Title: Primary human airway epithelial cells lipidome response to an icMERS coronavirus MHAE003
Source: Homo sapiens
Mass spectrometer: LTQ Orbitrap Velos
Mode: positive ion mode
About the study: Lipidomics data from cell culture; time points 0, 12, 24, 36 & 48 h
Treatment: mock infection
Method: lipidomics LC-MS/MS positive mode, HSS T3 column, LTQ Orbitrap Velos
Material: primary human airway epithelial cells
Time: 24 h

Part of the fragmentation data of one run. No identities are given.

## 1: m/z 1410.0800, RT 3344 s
s (30-100%): [692.8342, 718.8293, 719.9854, 735.9131, 859.0067, 859.8704]
m (5-30%): [279.9916, 414.7913, 565.4799, 651.9434, 693.8224, 706.8657, 733.1537, 734.9604, 737.0430, 812.9985, 875.8783, 1018.9694, 1037.8925, 1075.1228, 1129.6178, 1276.2003, 1365.4580, 1392.2136]
w (0-5%): [337.7649, 402.1345, 594.4774, 643.2994, 656.1409, 695.0425, 790.8035, 922.9071, 1323.4800]

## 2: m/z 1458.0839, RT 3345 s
s (30-100%): [734.8918]
m (5-30%): [601.8469, 716.7394, 720.9064, 721.7936, 722.9869, 733.7806, 735.7431, 736.9137, 737.7900, 738.9396, 740.9252, 742.7792, 752.8837, 784.8248, 807.2163, 1398.5714]
w (0-5%): [719.7352, 921.9196, 1399.7158, 1415.9867]

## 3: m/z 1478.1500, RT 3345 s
s (30-100%): [734.8181, 744.8205]
m (5-30%): [718.8135, 735.8167, 742.9049, 743.8245, 748.8651, 758.8266, 917.8679, 927.9915, 1419.4706]
w (0-5%): [719.9016, 736.8331, 749.8558, 757.9218, 759.7937, 760.7949]

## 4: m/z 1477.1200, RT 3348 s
s (30-100%): [734.7756, 735.8267, 742.7954, 743.8043]
m (5-30%): [718.7786, 744.9005, 748.9143, 749.9160, 756.8007, 757.7850, 758.7993, 760.8455, 761.8694, 917.9617, 925.9061, 1417.4200, 1418.6381]
w (0-5%): [716.7083, 719.7929, 732.9987, 742.1571]

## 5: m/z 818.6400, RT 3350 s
s (30-100%): [633.8080]
m (5-30%): [631.8118, 632.8104, 760.9137]
w (0-5%): [184.1906, 634.7402]

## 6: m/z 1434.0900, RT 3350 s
s (30-100%): [716.7703, 718.7775, 760.8827]
m (5-30%): [575.6447, 714.8622, 717.9670, 730.8332, 732.8999, 734.8008, 742.9142, 761.9302, 858.7267, 899.8994, 902.0399, 1375.3475]
w (0-5%): [719.3958, 731.5182, 792.4385, 1417.4756]

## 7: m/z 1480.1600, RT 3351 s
s (30-100%): [718.8254, 719.8298, 744.8605, 745.8065, 760.8210, 761.8300]
m (5-30%): [720.8682, 732.7725, 733.8312, 734.7860, 735.8200, 736.8145, 746.8278, 762.8259, 774.8557, 775.8741, 943.8796, 944.9542, 1420.5669, 1421.4469]
w (0-5%): [749.0427, 749.9609, 758.7661, 759.9435, 776.9794, 902.0543, 902.9073, 917.8657, 918.9780]

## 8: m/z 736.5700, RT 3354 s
s (30-100%): [184.0732]
m (5-30%): [185.0769, 186.0776]

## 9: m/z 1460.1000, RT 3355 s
s (30-100%): [184.0731]
m (5-30%): [109.9869, 130.8919, 174.1289, 174.9867, 338.1136, 370.2806, 411.8860, 438.2629, 573.2271, 665.1036, 753.2975, 757.1560, 835.0267, 852.8290, 941.2474, 1034.7867, 1207.8511, 1237.9663, 1244.0154, 1262.2601, 1300.3085, 1342.8650, 1409.4711]

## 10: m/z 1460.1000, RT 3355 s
s (30-100%): [718.9052, 742.9108, 760.8989]
m (5-30%): [730.5247, 735.9016, 744.7625, 757.0430, 761.8429]
w (0-5%): [717.9541, 719.6107, 732.8655, 745.5894, 784.8809, 902.0129, 919.2108]

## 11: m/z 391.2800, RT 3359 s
s (30-100%): [292.3000, 293.3031, 391.2801]

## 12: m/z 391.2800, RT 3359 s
s (30-100%): [113.1536, 149.0885, 279.2910]
m (5-30%): [140.0479, 167.1641, 280.0066, 294.1291, 389.3225]
w (0-5%): [277.6986, 306.3429, 307.6821]

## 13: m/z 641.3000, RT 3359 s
s (30-100%): [283.2633]
m (5-30%): [255.2317, 284.2664, 311.2945]

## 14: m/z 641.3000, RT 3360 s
s (30-100%): [585.7197, 623.7957, 624.4919]
m (5-30%): [285.1355, 340.1556, 341.0536, 584.6694, 622.8986]
w (0-5%): [313.3413, 583.6255]

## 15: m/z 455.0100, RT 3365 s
s (30-100%): [183.7925, 325.6627, 430.0244, 436.9437, 437.6760]
m (5-30%): [164.9469, 178.0341, 194.1388, 227.0118, 300.9064, 373.6841]

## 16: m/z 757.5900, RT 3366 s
s (30-100%): [574.7583, 698.7461]
m (5-30%): [312.7228, 448.4162, 501.4251, 559.6469, 573.7620, 575.3810, 576.6765, 597.1212, 720.4878, 739.9830]

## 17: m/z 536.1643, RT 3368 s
s (30-100%): [149.0449, 281.0511, 299.0617, 415.0365]
m (5-30%): [167.0554, 221.0841, 223.0634, 225.0428, 239.0947, 341.0176, 344.9762, 359.0286]
w (0-5%): [326.9655, 355.0697]

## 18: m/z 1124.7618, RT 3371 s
s (30-100%): [620.9131, 638.8055, 801.0352]
m (5-30%): [497.7896, 640.1367, 963.2377, 1072.1256, 1089.0631, 1107.0287, 1108.4293]
w (0-5%): [353.2562, 560.2592, 629.6151, 650.5165, 739.7949, 806.9644]

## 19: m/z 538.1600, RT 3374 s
s (30-100%): [149.0448, 281.0508, 283.0482, 299.0615, 300.0620, 301.0587, 417.0344]
m (5-30%): [150.0436, 151.0414, 167.0553, 169.0512, 221.0838, 223.0646, 225.0562, 239.0947, 282.0512, 343.0157, 344.9757, 345.9753, 346.9736, 359.0285, 360.0278, 361.0258, 415.0356, 416.0375, 505.1038]
w (0-5%): [168.0557, 241.0925, 328.9624, 341.0194, 357.0676]

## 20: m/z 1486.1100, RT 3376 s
s (30-100%): [744.8374, 760.9781, 761.9255, 786.7910]
m (5-30%): [502.5475, 717.9140, 725.7729, 734.8763, 736.0231, 742.9343, 763.0762, 787.4022, 828.2488, 852.9611, 1001.4492, 1204.0034, 1388.2026, 1450.3416, 1456.7532]
w (0-5%): [486.4240, 718.8563, 812.8989, 918.9993, 1080.4760, 1188.3840, 1221.1434, 1261.9078, 1283.1870]

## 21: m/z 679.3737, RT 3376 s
s (30-100%): [322.1239, 323.3980, 662.4187]
m (5-30%): [660.9962]

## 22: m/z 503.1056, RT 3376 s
s (30-100%): [149.0447, 167.0552, 281.0508, 299.0615, 344.9759, 415.0359]
m (5-30%): [221.0839, 239.0944, 264.2676, 326.9664, 341.0176, 359.0279]

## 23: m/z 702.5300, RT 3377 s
s (30-100%): [390.4348, 391.4351, 392.4186, 561.7209, 684.7606]
m (5-30%): [311.3593, 312.3781, 362.3846, 363.4083, 364.3925, 365.4016, 366.3358, 683.7869]

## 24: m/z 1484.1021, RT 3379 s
s (30-100%): [760.7979]
m (5-30%): [721.7867, 723.1327, 724.7610, 734.6758, 735.9221, 740.0551, 783.7926, 784.7952, 945.9873, 1295.2897, 1303.3240, 1444.5870, 1466.5848]
w (0-5%): [627.8785, 720.7122, 736.9630, 754.5563, 764.9784, 765.9574, 782.9244, 1130.8302]

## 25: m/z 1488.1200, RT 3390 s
s (30-100%): [786.9282, 787.9857, 788.9080, 884.9547, 885.8722, 910.9690]
m (5-30%): [308.1872, 335.8088, 628.9384, 631.1162, 669.9323, 673.3619, 674.9751, 745.0510, 758.9640, 822.4595, 911.9941, 913.3776, 915.7213, 1165.0560, 1257.4969, 1299.9115, 1304.0918, 1308.6593, 1470.4575]
w (0-5%): [329.3757, 376.1238, 394.9872, 413.4016, 520.5975, 649.2733, 671.1716, 696.6211, 718.9652, 1366.5076, 1475.1892]

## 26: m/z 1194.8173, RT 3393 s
s (30-100%): [675.6583, 729.5228, 731.6277, 785.4556, 841.4208, 897.5392]
m (5-30%): [563.4973, 619.5213, 728.8312, 784.3156, 787.8085, 843.7935, 899.9844, 953.8180]
w (0-5%): [727.4249, 783.2019, 786.2421, 896.1649, 898.5950, 952.9591]

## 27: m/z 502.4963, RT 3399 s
s (30-100%): [265.0711]

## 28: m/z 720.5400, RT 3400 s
s (30-100%): [184.0732, 579.5255]
m (5-30%): [185.0769, 578.5198]
w (0-5%): [186.0777, 577.5214]

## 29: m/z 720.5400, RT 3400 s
s (30-100%): [578.7482, 579.7444]
m (5-30%): [184.1738, 577.7200]
w (0-5%): [185.1491]

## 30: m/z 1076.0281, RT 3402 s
s (30-100%): [498.8997, 572.0270, 734.8889, 762.1987, 762.8608, 806.6257, 807.3881, 858.9062, 868.8051, 914.9783, 1044.0903, 1058.2583]
m (5-30%): [280.3427, 338.3829, 355.7130, 456.7987, 473.4111, 474.8400, 570.8742, 636.9721, 661.6646, 672.4419, 750.9991, 777.0969, 790.2250, 824.8745, 882.9642, 913.8914, 967.2485, 1017.2528]
w (0-5%): [627.7547]
